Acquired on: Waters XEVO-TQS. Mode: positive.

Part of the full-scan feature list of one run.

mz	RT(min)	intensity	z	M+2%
326.561	4.01	7.7e6	-	-
496.262	4.01	7.6e6	-	-
583.893	4.01	7.5e6	-	-
584.085	4.06	9.7e6	-	-
540.046	4.06	9.4e6	-	-
583.957	4.06	8.0e6	-	-
608.216	4.06	7.8e6	-	-
608.280	4.06	7.2e6	-	-
607.960	4.06	6.0e6	-	-
518.090	4.11	7.3e6	-	-
798.703	4.11	6.7e6	-	-
578.836	4.11	6.5e6	-	-
606.552	4.17	7.3e6	-	-
628.635	4.22	7.8e6	-	-
496.390	4.27	1.0e7	-	-
606.424	4.27	9.1e6	-	-
578.964	4.27	7.8e6	-	-
584.917	4.32	7.3e6	-	-
798.767	4.32	5.9e6	-	-
561.873	4.38	8.5e6	-	-
513.737	4.38	8.0e6	-	-
584.725	4.48	7.8e6	-	-
326.561	4.48	7.4e6	-	-
528.396	4.48	6.9e6	-	-
474.050	4.48	6.7e6	-	-
496.134	4.48	6.4e6	-	-
474.434	4.53	6.7e6	-	-
628.507	4.59	8.9e6	-	-
539.982	4.59	7.7e6	-	-
539.918	4.59	7.6e6	-	-
459.967	4.59	7.4e6	-	-
628.827	4.59	6.1e6	-	-
305.692	4.64	6.5e6	-	-
578.836	4.69	7.4e6	-	-
402.611	4.69	6.5e6	-	-
628.251	4.75	1.1e7	-	-
628.443	4.75	9.8e6	-	-
579.156	4.75	6.5e6	-	-
487.877	4.80	7.3e6	-	-
606.680	4.80	6.6e6	-	-
666.848	4.80	6.0e6	-	-
623.259	4.85	7.8e6	-	-
579.284	4.85	7.4e6	-	-
528.204	4.85	6.3e6	-	-
608.408	4.85	6.0e6	-	-
606.168	4.90	9.0e6	-	-
666.784	4.90	8.1e6	-	-
798.767	4.90	7.1e6	-	-
516.170	4.90	6.8e6	-	-
797.871	4.96	9.9e6	-	-
496.198	4.96	8.6e6	-	-
401.715	4.96	7.7e6	-	-
711.398	5.01	6.6e6	-	-
583.893	5.01	6.4e6	-	-
140.137	5.01	6.1e6	-	-
584.085	5.06	8.9e6	-	-
652.254	5.06	7.2e6	-	-
490.629	5.06	7.1e6	-	-
473.858	5.06	6.5e6	-	-
652.126	5.06	5.6e6	-	-
540.686	5.11	7.3e6	-	-
628.187	5.17	6.5e6	-	-
798.511	5.22	1.1e7	-	-
562.513	5.22	8.5e6	-	-
584.725	5.22	8.0e6	-	-
564.306	5.22	7.2e6	-	-
579.092	5.22	6.8e6	-	-
496.262	5.27	7.7e6	-	-
650.462	5.27	7.2e6	-	-
798.575	5.33	9.6e6	-	-
474.434	5.33	7.6e6	-	-
387.952	5.33	7.1e6	-	-
628.315	5.38	7.9e6	-	-
487.877	5.38	7.3e6	-	-
608.088	5.38	7.2e6	-	-
608.152	5.43	8.8e6	-	-
562.065	5.43	8.6e6	-	-
496.454	5.43	8.2e6	-	-
711.398	5.43	6.7e6	-	-
799.151	5.43	6.7e6	-	-
608.024	5.43	6.6e6	-	-
652.190	5.48	8.5e6	-	-
606.552	5.48	8.2e6	-	-
564.114	5.48	7.1e6	-	-
606.168	5.48	7.0e6	-	-
607.896	5.48	6.8e6	-	-
607.960	5.48	6.5e6	-	-
474.498	5.54	7.6e6	-	-
518.538	5.59	8.7e6	-	-
579.156	5.59	6.6e6	-	-
325.921	5.59	6.1e6	-	-
798.703	5.64	8.3e6	-	-
326.433	5.64	8.2e6	-	-
623.002	5.64	6.9e6	-	-
799.023	5.64	6.6e6	-	-
666.656	5.69	1.0e7	-	-
445.693	5.69	7.8e6	-	-
623.067	5.69	7.3e6	-	-
564.178	5.69	7.1e6	-	-
623.131	5.69	6.7e6	-	-
622.938	5.69	6.7e6	-	-
667.232	5.75	7.9e6	-	-
562.578	5.75	7.8e6	-	-
577.620	5.75	7.5e6	-	-
564.370	5.75	7.3e6	-	-
667.168	5.75	7.2e6	-	-
623.194	5.75	7.1e6	-	-
754.666	5.80	8.6e6	-	-
562.001	5.80	7.6e6	-	-
446.589	5.80	7.5e6	-	-
666.976	5.80	6.1e6	-	-
628.059	5.85	8.7e6	-	-
584.021	5.85	8.2e6	-	-
753.706	5.85	7.7e6	-	-
666.912	5.85	6.1e6	-	-
754.922	5.85	6.0e6	-	-
534.925	5.85	5.8e6	-	-
533.645	5.91	8.8e6	-	-
798.767	5.91	7.8e6	-	-
239.818	5.91	7.6e6	-	-
628.251	5.96	8.0e6	-	-
326.561	5.96	6.2e6	-	-
518.474	6.01	8.7e6	-	-
578.836	6.01	7.7e6	-	-
709.541	6.01	6.3e6	-	-
496.134	6.06	8.4e6	-	-
628.187	6.06	7.6e6	-	-
520.202	6.06	6.5e6	-	-
496.390	6.12	7.9e6	-	-
628.315	6.12	7.8e6	-	-
579.028	6.12	6.9e6	-	-
474.498	6.12	6.2e6	-	-
667.296	6.17	6.8e6	-	-
754.730	6.22	8.2e6	-	-
562.065	6.22	7.4e6	-	-
578.964	6.22	7.2e6	-	-
518.026	6.22	5.8e6	-	-
628.379	6.27	8.8e6	-	-
540.110	6.27	7.3e6	-	-
622.682	6.33	9.6e6	-	-
520.331	6.33	7.7e6	-	-
667.168	6.33	6.9e6	-	-
666.720	6.38	8.5e6	-	-
562.513	6.38	8.4e6	-	-
540.558	6.38	8.2e6	-	-
520.138	6.38	7.2e6	-	-
623.387	6.38	6.3e6	-	-
562.578	6.43	8.7e6	-	-
387.952	6.43	7.1e6	-	-
606.168	6.49	7.9e6	-	-
239.818	6.49	7.3e6	-	-
667.104	6.49	6.7e6	-	-
797.999	6.54	1.1e7	-	-
474.114	6.54	7.8e6	-	-
564.050	6.54	7.4e6	-	-
561.937	6.54	7.0e6	-	-
534.861	6.54	6.4e6	-	-
534.797	6.59	7.4e6	-	-
797.743	6.59	7.2e6	-	-
579.412	6.59	6.1e6	-	-
388.272	6.64	8.0e6	-	-
665.632	6.64	7.4e6	-	-
564.114	6.64	7.0e6	-	-
518.090	6.64	6.4e6	-	-
754.795	6.64	6.0e6	-	-
496.326	6.70	8.2e6	-	-
496.262	6.70	8.0e6	-	-
666.848	6.70	6.3e6	-	-
608.216	6.75	8.2e6	-	-
518.474	6.75	8.0e6	-	-
303.644	6.75	7.1e6	-	-
584.853	6.75	6.7e6	-	-
607.896	6.75	6.2e6	-	-
579.284	6.75	5.7e6	-	-
652.382	6.75	5.6e6	-	-
518.410	6.80	8.9e6	-	-
520.075	6.80	6.3e6	-	-
608.024	6.85	8.6e6	-	-
474.178	6.85	7.4e6	-	-
622.938	6.85	6.8e6	-	-
326.498	6.85	6.5e6	-	-
387.888	6.85	5.7e6	-	-
711.270	6.91	8.3e6	-	-
584.725	6.91	7.9e6	-	-
711.398	6.91	7.6e6	-	-
579.156	6.91	6.8e6	-	-
474.306	6.91	6.6e6	-	-
518.538	6.91	6.2e6	-	-
651.934	6.91	6.2e6	-	-
628.123	6.91	6.0e6	-	-
579.028	6.96	7.8e6	-	-
496.390	6.96	7.5e6	-	-
562.065	6.96	7.4e6	-	-
628.187	6.96	6.8e6	-	-
519.946	6.96	6.2e6	-	-
667.424	6.96	5.5e6	-	-
489.669	7.01	1.0e7	-	-
578.772	7.01	8.3e6	-	-
606.488	7.01	8.2e6	-	-
496.134	7.01	7.7e6	-	-
446.525	7.07	9.6e6	-	-
540.686	7.07	8.2e6	-	-
563.922	7.07	7.7e6	-	-
608.408	7.07	6.7e6	-	-
474.498	7.07	6.1e6	-	-
711.334	7.12	7.5e6	-	-
496.198	7.17	9.3e6	-	-
623.323	7.17	6.9e6	-	-
752.426	7.17	6.8e6	-	-
622.746	7.22	9.3e6	-	-
535.053	7.22	6.6e6	-	-
534.925	7.22	6.2e6	-	-
520.267	7.22	5.8e6	-	-
754.795	7.22	5.5e6	-	-
117.793	7.28	1.5e7	-	-
666.848	7.28	7.8e6	-	-
564.178	7.28	6.7e6	-	-
520.331	7.28	6.4e6	-	-
117.921	7.33	1.8e7	-	-
518.090	7.33	7.7e6	-	-
563.858	7.38	7.2e6	-	-
564.434	7.38	6.9e6	-	-
799.279	7.38	6.1e6	-	-
118.369	7.43	1.3e7	-	-
578.708	7.43	9.0e6	-	-
583.957	7.43	6.7e6	-	-
534.861	7.43	5.7e6	-	-
519.882	7.43	5.6e6	-	-
118.113	7.49	2.0e7	-	-
445.757	7.49	1.0e7	-	-
534.733	7.49	8.1e6	-	-
696.100	7.49	7.2e6	-	-
540.622	7.49	6.8e6	-	-
665.632	7.49	6.6e6	-	-
118.433	7.54	8.2e6	-	-
628.187	7.54	7.2e6	-	-
118.241	7.59	2.1e7	-	-
540.046	7.59	6.4e6	-	-
535.117	7.59	6.0e6	-	-
755.051	7.59	5.9e6	-	-
474.114	7.59	5.4e6	-	-
623.067	7.65	7.6e6	-	-
666.784	7.65	7.6e6	-	-
608.344	7.65	7.3e6	-	-
578.900	7.65	7.1e6	-	-
584.085	7.65	6.9e6	-	-
621.658	7.70	1.0e7	-	-
608.152	7.70	8.2e6	-	-
564.050	7.70	8.0e6	-	-
606.488	7.70	7.8e6	-	-
564.370	7.70	7.7e6	-	-
563.794	7.70	6.0e6	-	-
490.949	7.70	5.6e6	-	-
623.194	7.75	7.5e6	-	-
652.190	7.75	7.3e6	-	-
490.693	7.75	6.6e6	-	-
520.010	7.75	6.4e6	-	-
754.602	7.80	9.9e6	-	-
446.589	7.80	8.3e6	-	-
563.986	7.80	7.6e6	-	-
623.131	7.80	7.3e6	-	-
520.202	7.80	5.6e6	-	-
518.538	7.86	7.6e6	-	-
518.410	7.86	7.0e6	-	-
584.597	7.86	6.8e6	-	-
474.242	7.86	6.4e6	-	-
535.245	7.86	6.3e6	-	-
606.104	7.91	7.1e6	-	-
358.185	7.91	6.5e6	-	-
520.331	7.91	6.3e6	-	-
474.306	7.91	6.3e6	-	-
651.998	7.91	6.3e6	-	-
117.729	7.96	1.4e7	-	-
540.622	7.96	7.6e6	-	-
606.168	7.96	7.4e6	-	-
579.284	7.96	7.4e6	-	-
534.989	7.96	7.3e6	-	-
579.092	7.96	6.9e6	-	-
519.946	7.96	6.8e6	-	-
520.138	7.96	6.7e6	-	-
608.472	7.96	6.6e6	-	-
607.960	7.96	6.4e6	-	-
651.806	7.96	6.1e6	-	-
652.382	7.96	6.0e6	-	-
584.021	7.96	5.9e6	-	-
754.858	7.96	5.8e6	-	-
578.964	8.02	8.2e6	-	-
578.836	8.02	7.5e6	-	-
539.918	8.02	6.8e6	-	-
474.370	8.02	6.6e6	-	-
534.925	8.02	6.0e6	-	-
652.254	8.02	6.0e6	-	-
752.426	8.02	5.7e6	-	-
606.616	8.02	5.6e6	-	-
798.127	8.07	1.1e7	-	-
753.770	8.07	9.6e6	-	-
490.629	8.07	8.9e6	-	-
579.412	8.07	8.2e6	-	-
652.062	8.07	7.3e6	-	-
118.305	8.17	1.9e7	-	-
496.390	8.17	7.3e6	-	-
628.123	8.17	7.0e6	-	-
608.024	8.17	6.3e6	-	-
652.446	8.17	6.3e6	-	-
117.601	8.17	5.7e6	-	-
754.987	8.17	5.3e6	-	-
628.443	8.23	9.1e6	-	-
622.810	8.23	8.4e6	-	-
564.242	8.23	8.3e6	-	-
666.976	8.23	8.1e6	-	-
474.178	8.23	7.5e6	-	-
401.715	8.23	7.5e6	-	-
651.934	8.23	6.7e6	-	-
628.635	8.23	6.7e6	-	-
665.632	8.23	6.5e6	-	-
518.602	8.23	5.4e6	-	-
696.036	8.23	5.2e6	-	-
240.394	8.28	7.3e6	-	-
535.117	8.28	6.0e6	-	-
842.163	8.28	5.7e6	-	-
754.795	8.28	5.6e6	-	-
149.996	8.33	2.5e7	-	-
118.049	8.33	2.2e7	-	-
117.985	8.33	2.1e7	-	-
117.857	8.33	1.9e7	-	-
579.220	8.33	8.0e6	-	-
711.398	8.33	7.4e6	-	-
608.408	8.33	6.3e6	-	-
607.896	8.33	5.9e6	-	-
535.053	8.33	5.2e6	-	-
118.177	8.38	1.9e7	-	-
534.669	8.38	1.0e7	-	-
357.929	8.38	5.9e6	-	-
534.797	8.38	5.8e6	-	-
535.309	8.38	5.3e6	-	-
518.026	8.44	7.1e6	-	-
667.040	8.44	6.8e6	-	-
754.730	8.44	6.7e6	-	-
358.121	8.44	5.9e6	-	-
623.259	8.49	7.6e6	-	-
474.242	8.49	6.9e6	-	-
496.326	8.49	6.7e6	-	-
608.344	8.49	6.3e6	-	-
534.989	8.49	5.9e6	-	-
150.381	8.54	1.7e7	-	-
150.445	8.54	8.6e6	-	-
474.306	8.54	7.9e6	-	-
622.938	8.54	7.2e6	-	-
606.616	8.54	6.6e6	-	-
150.317	8.59	1.9e7	-	-
711.462	8.59	5.7e6	-	-
667.104	8.65	6.6e6	-	-
518.090	8.65	6.2e6	-	-
490.885	8.65	5.7e6	-	-
446.589	8.65	5.5e6	-	-
149.612	8.70	9.8e6	-	-
667.168	8.70	7.4e6	-	-
534.733	8.70	7.0e6	-	-
579.348	8.70	6.9e6	-	-
357.993	8.70	6.5e6	-	-
490.693	8.70	6.2e6	-	-
539.918	8.70	6.2e6	-	-
358.249	8.70	6.0e6	-	-
535.437	8.70	5.1e6	-	-
149.932	8.75	2.4e7	-	-
149.804	8.75	1.9e7	-	-
606.040	8.75	6.1e6	-	-
520.202	8.75	6.0e6	-	-
753.642	8.75	5.5e6	-	-
150.060	8.81	2.5e7	-	-
150.125	8.81	2.4e7	-	-
150.253	8.81	2.4e7	-	-
117.665	8.81	1.1e7	-	-
577.620	8.81	7.6e6	-	-
667.424	8.81	5.8e6	-	-
797.935	8.86	1.0e7	-	-
535.245	8.86	6.9e6	-	-
650.398	8.86	6.5e6	-	-
564.050	8.86	6.2e6	-	-
149.868	8.91	2.2e7	-	-
622.875	8.91	7.2e6	-	-
628.507	8.91	6.5e6	-	-
519.818	8.91	5.7e6	-	-
149.740	8.96	1.7e7	-	-
474.114	8.96	6.1e6	-	-
150.189	9.02	2.2e7	-	-
149.676	9.02	1.7e7	-	-
672.417	9.02	5.9e6	-	-
752.426	9.07	6.7e6	-	-
474.498	9.18	5.3e6	-	-
388.400	9.23	7.0e6	-	-
683.810	9.33	2.7e7	-	-
684.002	9.33	2.6e7	-	-
683.746	9.33	2.6e7	-	-
683.874	9.33	2.5e7	-	-
683.938	9.33	2.4e7	-	-
684.066	9.33	2.3e7	-	-
683.682	9.33	2.2e7	-	-
684.130	9.33	2.2e7	-	-
684.195	9.33	2.1e7	-	-
